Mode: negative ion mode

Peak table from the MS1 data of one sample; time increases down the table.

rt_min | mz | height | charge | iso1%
2.94 | 569.186 | 2.3e1 | - | -
2.94 | 118.996 | 5.5e0 | - | -
2.95 | 183.013 | 1.4e1 | - | -
2.96 | 781.107 | 3.2e1 | - | -
2.96 | 174.869 | 6.1e0 | - | -
2.97 | 118.990 | 6.1e0 | - | -
2.97 | 100.926 | 4.1e0 | - | -
2.98 | 178.988 | 4.1e0 | - | -
2.99 | 112.985 | 6.1e0 | - | -
2.99 | 436.042 | 2.3e1 | - | -
3.00 | 116.928 | 3.8e1 | - | -
3.01 | 1153.373 | 6.1e0 | - | -
3.02 | 450.063 | 1.2e1 | - | -
3.04 | 405.140 | 2.0e1 | - | -
3.05 | 102.946 | 1.6e1 | - | -
3.06 | 117.924 | 7.1e0 | - | -
3.10 | 472.965 | 3.9e1 | - | -
3.10 | 421.773 | 3.5e1 | - | -
3.10 | 847.087 | 2.2e1 | - | -
3.10 | 859.098 | 2.0e1 | - | -
3.10 | 250.849 | 1.2e1 | - | -
3.10 | 441.021 | 8.1e0 | - | -
3.11 | 890.021 | 4.3e1 | - | -
3.11 | 662.053 | 3.7e1 | - | -
3.11 | 422.766 | 3.0e1 | - | -
3.11 | 374.054 | 2.3e1 | - | -
3.11 | 571.938 | 1.8e1 | - | -
3.11 | 547.931 | 1.5e1 | - | -
3.12 | 570.917 | 3.6e1 | - | -
3.12 | 1331.071 | 3.3e1 | 1 | 88
3.12 | 422.771 | 3.2e1 | - | -
3.12 | 901.011 | 2.9e1 | - | -
3.12 | 1334.044 | 2.2e1 | - | -
3.13 | 1233.251 | 3.9e1 | - | -
3.13 | 910.009 | 3.0e1 | - | -
3.13 | 242.020 | 2.8e1 | - | -
3.13 | 168.894 | 2.0e1 | - | -
3.14 | 440.026 | 3.4e1 | - | -
3.14 | 152.897 | 3.0e1 | - | -
3.14 | 179.885 | 2.3e1 | - | -
3.14 | 115.922 | 1.3e1 | - | -
3.14 | 911.026 | 1.1e1 | - | -
3.14 | 210.897 | 9.1e0 | - | -
3.15 | 475.970 | 2.4e1 | - | -
3.15 | 226.874 | 1.9e1 | - | -
3.15 | 568.949 | 1.1e1 | - | -
3.16 | 161.041 | 7.4e0 | - | -
3.17 | 534.967 | 1.8e1 | - | -
3.18 | 116.927 | 3.5e1 | - | -
3.19 | 398.033 | 2.5e1 | - | -
3.20 | 383.983 | 1.6e1 | - | -
3.20 | 287.072 | 3.9e1 | - | -
3.20 | 373.036 | 2.7e1 | - | -
3.20 | 109.029 | 2.7e1 | - | -
3.20 | 108.019 | 2.4e1 | - | -
3.20 | 436.940 | 2.0e1 | - | -
3.20 | 367.978 | 1.0e1 | - | -
3.20 | 645.870 | 3.0e0 | - | -
3.21 | 385.110 | 3.9e1 | - | -
3.21 | 207.951 | 1.5e1 | - | -
3.21 | 611.149 | 1.5e1 | - | -
3.21 | 161.076 | 9.6e0 | - | -
3.21 | 568.073 | 6.1e0 | - | -
3.23 | 135.045 | 2.0e1 | - | -
3.23 | 490.973 | 9.1e0 | - | -
3.25 | 193.050 | 1.3e1 | - | -
3.26 | 146.934 | 7.1e0 | - | -
3.26 | 152.889 | 6.1e0 | - | -
3.26 | 183.017 | 1.6e1 | - | -
3.27 | 137.009 | 4.4e1 | - | -
3.27 | 162.981 | 1.4e1 | - | -
3.28 | 102.948 | 2.1e1 | - | -
3.31 | 784.140 | 3.3e1 | - | -
3.31 | 767.140 | 1.5e1 | - | -
3.32 | 159.895 | 8.1e0 | - | -
3.33 | 569.197 | 1.6e1 | - | -
3.34 | 162.984 | 7.4e0 | - | -
3.35 | 785.170 | 1.3e1 | - | -
3.35 | 478.015 | 5.1e0 | - | -
3.36 | 327.104 | 3.0e1 | - | -
3.36 | 426.023 | 1.8e1 | - | -
3.37 | 116.929 | 4.4e1 | - | -
3.38 | 978.110 | 4.3e1 | - | -
3.38 | 642.991 | 4.0e1 | - | -
3.38 | 999.017 | 1.7e1 | - | -
3.38 | 183.013 | 1.7e1 | - | -
3.38 | 115.918 | 1.7e1 | - | -
3.39 | 448.561 | 3.1e1 | - | -
3.39 | 913.124 | 2.8e1 | - | -
3.40 | 609.103 | 4.4e1 | - | -
3.40 | 345.909 | 4.3e1 | - | -
3.40 | 421.042 | 3.1e1 | - | -
3.40 | 785.979 | 2.8e1 | - | -
3.40 | 1343.165 | 2.8e1 | - | -
3.40 | 179.885 | 2.6e1 | - | -
3.40 | 464.060 | 2.6e1 | - | -
3.40 | 448.391 | 2.0e1 | - | -
3.40 | 344.903 | 1.3e1 | - | -
3.41 | 247.846 | 2.9e1 | - | -
3.41 | 935.079 | 2.7e1 | - | -
3.41 | 311.934 | 2.0e1 | - | -
3.41 | 911.113 | 1.8e1 | - | -
3.41 | 511.031 | 1.5e1 | - | -
3.41 | 955.031 | 1.2e1 | - | -
3.42 | 477.027 | 4.4e1 | - | -
3.42 | 489.019 | 1.9e1 | - | -
3.42 | 454.052 | 1.1e1 | - | -
3.42 | 502.975 | 3.3e1 | - | -
3.43 | 116.926 | 4.0e1 | - | -
3.43 | 499.968 | 3.9e1 | - | -
3.43 | 541.971 | 2.4e1 | - | -
3.45 | 208.036 | 4.3e1 | - | -
3.45 | 784.156 | 3.8e1 | - | -
3.47 | 436.046 | 4.4e1 | - | -
3.48 | 438.041 | 2.4e1 | - | -
3.48 | 102.947 | 1.6e1 | - | -
3.48 | 206.967 | 6.1e0 | - | -
3.49 | 482.057 | 1.8e1 | - | -
3.50 | 551.177 | 3.4e1 | - | -
3.51 | 103.917 | 9.1e0 | - | -
3.51 | 145.928 | 8.1e0 | - | -
3.53 | 118.990 | 4.1e0 | - | -
3.54 | 772.224 | 9.1e0 | - | -
3.54 | 681.226 | 6.1e0 | - | -
3.55 | 408.133 | 3.0e1 | - | -
3.55 | 771.193 | 2.1e1 | - | -
3.55 | 854.123 | 1.5e1 | - | -
3.55 | 132.868 | 3.0e0 | - | -
3.56 | 436.045 | 4.4e1 | - | -
3.56 | 293.121 | 3.9e1 | - | -
3.56 | 116.927 | 3.6e1 | - | -
3.56 | 277.121 | 3.3e1 | - | -
3.56 | 183.013 | 8.5e0 | - | -
3.56 | 178.973 | 7.1e0 | - | -
3.57 | 567.202 | 1.7e1 | - | -
3.58 | 422.041 | 1.7e1 | - | -
3.59 | 337.102 | 4.4e1 | - | -
3.59 | 115.921 | 1.2e1 | - | -
3.60 | 351.119 | 3.5e1 | - | -
3.60 | 174.878 | 6.1e0 | - | -
3.60 | 496.029 | 6.1e0 | - | -
3.60 | 973.261 | 5.1e0 | - | -
3.61 | 146.938 | 1.4e1 | - | -
3.61 | 218.872 | 9.1e0 | - | -
3.62 | 134.988 | 9.5e0 | - | -
3.63 | 102.950 | 1.9e1 | - | -
3.63 | 162.981 | 9.1e0 | - | -
3.64 | 162.894 | 9.0e0 | - | -
3.64 | 115.918 | 1.5e1 | - | -
3.64 | 176.854 | 4.1e0 | - | -
3.65 | 611.131 | 1.3e1 | - | -
3.65 | 785.155 | 1.2e1 | - | -
3.65 | 103.922 | 1.0e1 | - | -
3.65 | 494.109 | 7.8e0 | - | -
3.65 | 128.926 | 5.1e0 | - | -
3.66 | 551.179 | 7.1e0 | - | -
3.67 | 581.183 | 3.1e1 | - | -
3.68 | 420.055 | 3.2e1 | - | -
3.68 | 100.934 | 7.1e0 | - | -
3.69 | 173.873 | 9.1e0 | - | -
3.70 | 531.033 | 1.3e1 | - | -
3.71 | 278.068 | 1.7e1 | - | -
3.72 | 355.102 | 2.7e1 | - | -
3.72 | 146.064 | 1.1e1 | - | -
3.73 | 352.115 | 3.6e1 | - | -
3.73 | 967.259 | 6.1e0 | - | -
3.74 | 103.918 | 1.0e1 | - | -
3.75 | 593.149 | 4.5e1 | - | -
3.75 | 917.251 | 2.8e1 | 1 | 66
3.75 | 755.185 | 5.8e0 | - | -
3.75 | 429.147 | 5.1e0 | - | -
3.75 | 775.187 | 3.9e1 | - | -
3.75 | 259.081 | 3.0e1 | - | -
3.75 | 115.922 | 1.0e1 | - | -
3.76 | 113.025 | 2.0e1 | - | -
3.76 | 777.256 | 7.1e0 | - | -
3.78 | 537.184 | 1.5e1 | - | -
3.78 | 448.052 | 1.5e1 | - | -
3.79 | 454.036 | 1.4e1 | - | -
3.80 | 922.049 | 4.1e1 | - | -
3.81 | 115.919 | 1.5e1 | - | -
3.81 | 895.092 | 1.1e1 | - | -
3.83 | 856.168 | 3.3e1 | - | -
3.83 | 225.065 | 3.2e1 | - | -
3.83 | 887.151 | 1.8e1 | - | -
3.83 | 858.307 | 1.6e1 | - | -
3.84 | 860.130 | 4.3e1 | - | -
3.84 | 277.072 | 3.4e1 | - | -
3.84 | 535.043 | 2.9e1 | - | -
3.84 | 824.642 | 2.9e1 | - | -
3.84 | 600.091 | 2.8e1 | - | -
3.84 | 536.995 | 2.4e1 | - | -
3.84 | 474.081 | 2.2e1 | - | -
3.84 | 563.167 | 1.4e1 | - | -
3.85 | 923.121 | 3.6e1 | - | -
3.85 | 1310.189 | 2.6e1 | - | -
3.85 | 417.103 | 2.2e1 | - | -
3.86 | 520.017 | 2.2e1 | - | -
3.86 | 646.968 | 2.6e1 | - | -
3.86 | 638.968 | 1.3e1 | - | -
3.87 | 509.986 | 2.4e1 | - | -
3.87 | 892.132 | 8.6e0 | - | -
3.88 | 137.012 | 3.6e1 | - | -
3.88 | 517.169 | 1.9e1 | - | -
3.88 | 583.189 | 1.4e1 | - | -
3.89 | 784.149 | 3.1e1 | - | -
3.89 | 102.951 | 1.2e1 | - | -
3.90 | 537.193 | 2.3e1 | - | -
3.91 | 163.042 | 6.4e0 | - | -
3.92 | 433.205 | 1.9e1 | - | -
3.92 | 609.189 | 9.7e0 | - | -
3.92 | 547.019 | 3.9e1 | - | -
3.92 | 979.122 | 3.9e1 | - | -
3.92 | 495.059 | 2.6e1 | - | -
3.92 | 103.922 | 6.1e0 | - | -
3.93 | 420.036 | 3.7e1 | - | -
3.93 | 429.135 | 2.6e1 | - | -
3.93 | 571.986 | 1.7e1 | - | -
3.93 | 487.108 | 8.1e0 | - | -
3.94 | 1030.231 | 3.6e1 | - | -
3.94 | 494.060 | 2.4e1 | - | -
3.95 | 651.106 | 3.4e1 | - | -
3.96 | 146.942 | 1.0e1 | - | -
3.96 | 359.118 | 6.1e0 | - | -
3.97 | 517.173 | 1.8e1 | - | -
3.97 | 531.038 | 4.5e1 | - | -
3.97 | 549.084 | 4.1e1 | - | -
3.97 | 577.155 | 3.6e1 | - | -
3.97 | 537.006 | 3.1e1 | - | -
3.97 | 829.150 | 2.6e1 | - | -
3.97 | 113.026 | 8.1e0 | - | -
3.98 | 248.063 | 3.6e1 | - | -
3.98 | 221.083 | 3.4e1 | - | -
3.98 | 772.238 | 2.4e1 | - | -
3.99 | 769.211 | 4.3e1 | - | -
3.99 | 447.054 | 3.7e1 | - | -
3.99 | 115.920 | 2.0e1 | - | -
3.99 | 528.199 | 1.8e1 | - | -
4.01 | 306.079 | 2.0e1 | - | -
4.01 | 492.111 | 1.9e1 | - | -
4.02 | 487.117 | 3.8e1 | - | -
4.02 | 101.022 | 1.9e1 | - | -
4.03 | 486.117 | 3.8e1 | - | -
4.03 | 829.325 | 3.3e1 | 1 | 58
4.03 | 205.122 | 3.3e1 | - | -
4.03 | 113.023 | 1.7e1 | - | -
4.03 | 630.013 | 1.7e1 | - | -
4.04 | 207.030 | 1.3e1 | - | -
4.05 | 450.057 | 1.6e1 | - | -
4.07 | 102.949 | 2.1e1 | - | -
4.08 | 174.880 | 1.3e1 | - | -
4.09 | 784.154 | 1.5e1 | - | -
4.09 | 436.040 | 1.2e1 | - | -
4.09 | 306.077 | 8.7e0 | - | -
4.10 | 808.126 | 1.1e1 | - | -
4.11 | 747.250 | 3.4e1 | - | -
4.11 | 477.074 | 2.8e1 | - | -
4.11 | 748.266 | 1.2e1 | - | -
4.11 | 419.137 | 1.0e1 | - | -
4.12 | 741.212 | 1.9e1 | - | -
4.13 | 103.923 | 1.2e1 | - | -
4.14 | 450.061 | 1.1e1 | - | -
4.14 | 118.993 | 4.1e0 | - | -
4.14 | 103.920 | 8.1e0 | - | -
4.14 | 675.126 | 6.1e0 | - | -
4.15 | 223.060 | 2.8e1 | - | -
4.15 | 748.115 | 1.5e1 | - | -
4.15 | 145.936 | 7.6e0 | - | -
4.16 | 733.257 | 1.1e1 | - | -
4.16 | 675.097 | 1.0e1 | 1 | 59
4.17 | 334.092 | 2.7e1 | - | -
4.17 | 917.268 | 1.9e1 | - | -
4.17 | 146.048 | 1.3e1 | - | -
4.17 | 839.305 | 4.1e0 | - | -
4.18 | 703.184 | 1.6e1 | - | -
4.19 | 467.996 | 1.6e1 | - | -
4.19 | 567.121 | 1.6e1 | - | -
4.19 | 133.015 | 4.4e1 | - | -
4.19 | 163.040 | 3.0e1 | - | -
4.19 | 149.025 | 2.3e1 | - | -
4.19 | 150.031 | 2.1e1 | - | -
4.19 | 441.989 | 1.8e1 | - | -
4.19 | 173.868 | 8.1e0 | - | -
4.20 | 739.202 | 4.5e1 | - | -
4.20 | 477.065 | 2.4e1 | - | -
4.20 | 207.028 | 2.4e1 | - | -
4.20 | 115.006 | 2.1e1 | - | -
4.21 | 351.158 | 2.0e1 | - | -
4.21 | 135.038 | 2.0e1 | - | -
4.21 | 740.214 | 1.0e1 | - | -
4.22 | 507.161 | 3.6e1 | - | -
4.22 | 708.115 | 8.1e0 | - | -
4.23 | 800.314 | 8.1e0 | - | -
4.23 | 801.338 | 6.2e0 | - | -
4.24 | 650.099 | 1.2e1 | - | -
4.24 | 526.267 | 7.1e0 | - | -
4.24 | 434.055 | 4.6e0 | - | -
4.26 | 385.110 | 2.2e1 | - | -
4.26 | 996.246 | 2.0e1 | - | -
4.26 | 959.342 | 9.1e0 | - | -
4.27 | 916.264 | 2.2e1 | - | -
4.28 | 161.046 | 3.7e1 | - | -
4.28 | 825.243 | 2.9e1 | - | -
4.28 | 460.135 | 2.5e1 | - | -
4.29 | 101.024 | 4.4e1 | - | -
4.29 | 113.025 | 2.0e1 | - | -
4.29 | 610.161 | 1.9e1 | - | -
4.30 | 137.010 | 3.9e1 | - | -
4.30 | 695.072 | 1.2e1 | - | -
4.30 | 871.338 | 2.4e1 | - | -
4.30 | 657.166 | 1.3e1 | - | -
4.31 | 391.197 | 2.7e1 | - | -
4.31 | 413.112 | 5.1e0 | - | -
4.32 | 535.193 | 3.6e1 | - | -
4.32 | 1029.334 | 7.1e0 | - | -
4.33 | 869.279 | 1.0e1 | - | -
4.33 | 690.091 | 6.1e0 | - | -
4.33 | 112.983 | 4.1e0 | - | -
4.35 | 118.989 | 5.1e0 | - | -
4.36 | 591.176 | 2.9e1 | - | -
4.37 | 740.203 | 2.8e1 | - | -
4.37 | 431.101 | 2.2e1 | - | -
4.37 | 997.257 | 1.5e1 | - | -
4.37 | 218.868 | 8.1e0 | - | -
4.38 | 612.205 | 2.0e1 | - | -
4.38 | 152.897 | 4.1e0 | - | -
4.39 | 431.186 | 4.5e1 | - | -
4.39 | 697.198 | 3.1e1 | - | -
4.39 | 797.307 | 2.2e1 | - | -
4.39 | 815.314 | 1.1e1 | - | -
4.39 | 849.319 | 3.0e0 | - | -
4.40 | 829.306 | 3.6e1 | - | -
4.40 | 476.186 | 2.4e1 | - | -
4.40 | 485.115 | 2.0e1 | - | -
4.40 | 146.937 | 1.6e1 | - | -
4.40 | 206.973 | 1.4e1 | - | -
4.40 | 480.085 | 1.4e1 | - | -
4.41 | 203.106 | 2.7e1 | - | -
4.41 | 112.987 | 1.1e1 | - | -
4.42 | 183.011 | 1.4e1 | - | -
4.42 | 849.319 | 3.0e0 | - | -
4.43 | 329.136 | 4.2e1 | - | -
4.44 | 741.227 | 9.2e0 | - | -
4.45 | 622.159 | 9.1e0 | - | -
4.46 | 102.948 | 2.8e1 | - | -
4.46 | 103.919 | 1.3e1 | - | -
4.46 | 632.231 | 6.1e0 | - | -
4.46 | 137.009 | 3.7e1 | - | -
4.46 | 631.238 | 2.1e1 | - | -
4.46 | 115.921 | 1.8e1 | - | -
4.46 | 306.078 | 1.2e1 | - | -
4.46 | 859.310 | 5.1e0 | - | -
4.47 | 633.256 | 4.4e1 | - | -
4.47 | 799.331 | 2.9e1 | - | -
4.47 | 183.014 | 1.4e1 | - | -
4.47 | 162.985 | 9.1e0 | - | -
4.49 | 134.989 | 1.1e1 | - | -
4.50 | 615.231 | 1.4e1 | - | -
4.50 | 117.929 | 1.4e1 | - | -
4.51 | 152.897 | 2.2e1 | - | -
4.51 | 600.127 | 1.7e1 | - | -
4.51 | 1014.072 | 1.6e1 | - | -
4.52 | 979.100 | 4.1e1 | - | -
4.52 | 578.985 | 3.8e1 | - | -
4.52 | 259.012 | 3.8e1 | - | -
4.52 | 519.031 | 3.2e1 | - | -
4.52 | 571.981 | 2.5e1 | - | -
4.52 | 128.931 | 7.3e0 | - | -
4.52 | 146.936 | 1.0e1 | - | -
4.53 | 545.063 | 1.9e1 | - | -
4.55 | 581.184 | 3.6e1 | - | -
4.55 | 486.119 | 2.5e1 | - | -
4.57 | 510.050 | 4.1e1 | - | -
4.57 | 487.113 | 3.0e1 | - | -
4.57 | 647.028 | 2.5e1 | - | -
4.57 | 483.121 | 2.0e1 | - | -
4.57 | 473.162 | 2.8e1 | - | -
4.59 | 183.017 | 1.6e1 | - | -
4.59 | 118.934 | 9.1e0 | - | -
4.60 | 685.088 | 1.2e1 | - | -
4.60 | 687.261 | 9.8e0 | - | -
4.61 | 162.987 | 9.1e0 | - | -
4.62 | 640.151 | 3.3e1 | - | -
4.62 | 695.088 | 2.0e1 | - | -
4.63 | 591.134 | 9.1e0 | - | -
4.63 | 907.337 | 2.4e1 | - | -
4.65 | 146.939 | 1.0e1 | - | -
4.65 | 206.970 | 7.8e0 | - | -
4.66 | 819.268 | 6.1e0 | - | -
4.67 | 478.065 | 1.5e1 | - | -
4.68 | 174.878 | 1.3e1 | - | -
4.68 | 117.926 | 9.1e0 | - | -
4.68 | 103.919 | 1.2e1 | - | -
4.69 | 137.008 | 4.3e1 | - | -
4.69 | 633.283 | 1.1e1 | - | -
4.70 | 115.923 | 1.5e1 | - | -
4.71 | 797.299 | 2.6e1 | - | -
4.72 | 102.950 | 2.5e1 | - | -
4.72 | 871.318 | 1.9e1 | - | -
4.72 | 190.930 | 8.1e0 | - | -
